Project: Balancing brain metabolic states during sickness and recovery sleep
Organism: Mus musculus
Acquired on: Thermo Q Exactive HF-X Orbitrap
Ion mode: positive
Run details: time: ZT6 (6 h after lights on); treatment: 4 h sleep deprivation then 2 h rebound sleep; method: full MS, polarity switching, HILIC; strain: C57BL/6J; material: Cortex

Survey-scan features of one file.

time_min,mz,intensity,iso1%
24.16,135.1016,3.1e6,-
24.20,124.0969,1.7e6,-
24.20,85.0760,1.2e6,-
24.27,83.0603,2.3e6,-
24.27,98.0713,1.7e6,-
24.27,110.0713,1.2e6,-
24.27,112.0869,1.2e6,-
24.27,99.0553,1.0e6,-
24.27,84.0556,9.7e5,-
24.27,74.0600,8.7e5,-
24.27,76.0393,6.9e5,-
24.27,140.0819,6.5e5,-
24.27,97.0760,6.0e5,-
24.27,122.0713,5.1e5,-
24.27,87.0553,3.9e5,-
24.27,101.0346,3.9e5,-
24.27,128.1183,3.8e5,-
24.27,137.0823,3.6e5,-
24.27,136.0869,3.0e5,-
24.27,115.0502,2.7e5,-
24.29,194.0846,3.5e6,-
24.37,85.0760,7.0e5,-
24.37,111.0804,2.9e5,-
24.43,98.0713,3.8e6,-
24.43,73.0760,1.8e6,-
24.43,112.0869,1.7e6,-
24.43,140.0819,1.7e6,-
24.43,114.0662,1.7e6,-
24.43,166.0975,1.4e6,-
24.43,84.0556,1.2e6,-
24.43,86.0600,1.1e6,-
24.43,113.0710,9.9e5,-
24.43,137.0822,8.5e5,-
24.43,110.0713,8.1e5,-
24.43,97.0761,7.3e5,-
24.43,122.0713,6.3e5,-
24.43,87.0553,6.0e5,-
24.43,117.0659,5.9e5,-
24.43,152.0819,5.8e5,-
24.43,154.0975,5.8e5,-
24.43,167.0928,5.1e5,-
24.43,89.0709,4.9e5,-
24.43,102.0662,4.9e5,-
24.43,136.0869,4.8e5,-
24.43,126.0662,4.7e5,-
24.43,125.0822,4.3e5,-
24.43,95.0604,4.2e5,-
24.43,138.0662,4.0e5,-
24.43,163.0979,3.8e5,-
24.43,127.0866,3.5e5,-
24.43,142.0611,3.3e5,-
24.43,209.1033,2.9e5,-
24.43,130.0975,2.8e5,-
24.43,100.0393,2.4e5,-
24.43,129.0658,2.4e5,-
24.52,104.0706,4.5e6,-
24.56,85.0760,7.9e5,-
24.66,239.1389,4.9e6,-
24.66,104.0706,4.6e6,-
24.66,194.0846,4.0e6,-
24.77,98.0713,1.2e6,-
24.77,140.0818,6.5e5,-
24.77,84.0556,5.6e5,-
24.77,73.0760,4.1e5,-
24.77,138.0662,2.7e5,-
24.81,194.0846,3.9e6,-
24.81,85.0760,1.5e6,-
24.81,132.1019,1.3e6,-
24.86,112.0869,9.0e5,-
24.86,110.0713,8.8e5,-
24.86,126.1025,4.8e5,-
24.86,122.0713,4.7e5,-
24.86,97.0760,4.1e5,-
24.86,111.0917,4.0e5,-
24.86,151.0980,3.9e5,-
24.86,125.0822,3.1e5,-
24.86,153.1135,3.0e5,-
24.86,137.0822,2.9e5,-
24.86,136.0870,2.9e5,-
24.86,163.0979,2.6e5,-
24.94,171.1128,4.9e6,-
24.94,104.0706,4.8e6,-
24.94,194.0845,4.3e6,-
24.94,125.0709,3.6e6,-
24.94,118.0862,3.2e6,-
24.94,135.1015,3.2e6,-
24.94,130.1590,2.7e6,-
24.94,190.1073,1.7e6,-
25.11,135.1015,3.1e6,-
25.17,171.1128,4.7e6,-
25.17,85.0760,3.0e6,-
25.17,98.0713,1.5e6,-
25.17,110.0713,1.3e6,-
25.17,112.0869,1.3e6,-
25.17,114.0662,1.3e6,-
25.17,84.0556,8.6e5,-
25.17,122.0713,8.5e5,-
25.17,99.0553,8.5e5,-
25.17,126.1026,7.3e5,-
25.17,97.0760,6.2e5,-
